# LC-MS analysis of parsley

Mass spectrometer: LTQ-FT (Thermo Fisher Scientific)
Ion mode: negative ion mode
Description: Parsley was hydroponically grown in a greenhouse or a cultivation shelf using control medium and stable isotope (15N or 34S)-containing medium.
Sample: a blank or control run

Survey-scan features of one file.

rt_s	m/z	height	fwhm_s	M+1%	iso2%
5632	746.4956	8.1e2	35	-	-
5635	581.5914	3.1e3	15	-	-
5635	526.2002	3.0e3	15	-	-
5635	650.0133	3.0e3	24	-	-
5635	613.9001	2.4e3	12	-	-
5635	480.4471	2.1e3	24	-	-
5635	485.2831	1.6e3	110	-	-
5635	502.2828	9.2e2	27	-	-
5638	850.0082	1.7e3	56	-	-
5638	293.1795	9.1e2	56	-	-
5644	650.0308	2.7e3	24	-	-
5644	736.6946	2.0e3	15	-	-
5644	690.6525	1.9e3	59	-	-
5644	369.3015	1.2e3	30	-	-
5644	442.0201	1.1e3	21	-	-
5644	789.3125	1.0e3	33	-	-
5644	409.2850	8.5e2	18	-	-
5647	526.2213	2.4e3	21	-	-
5647	1381.2704	2.3e3	62	-	-
5647	850.0297	1.4e3	15	-	-
5647	1004.5778	1.3e3	68	-	-
5650	442.9738	9.8e2	71	-	-
5656	507.4788	2.3e3	288	46	-
5656	526.1989	1.9e3	12	-	-
5659	702.5423	8.8e2	72	-	-
5659	299.2596	8.3e2	77	-	-
5662	613.8906	1.6e3	53	-	-
5662	690.6175	1.5e3	21	-	-
5665	1348.9350	1.0e3	24	-	-
5665	474.2862	8.5e2	139	-	-
5668	411.3120	1.2e3	127	-	-
5668	409.2738	1.0e3	30	-	-
5668	442.0151	8.7e2	24	-	-
5671	557.4062	9.2e2	26	-	-
5671	427.3070	9.2e2	60	-	-
5671	581.5538	9.0e2	18	-	-
5671	439.3068	8.2e2	83	-	-
5674	581.6115	1.8e3	24	-	-
5674	526.2196	1.8e3	12	-	-
5674	480.4613	1.3e3	18	-	-
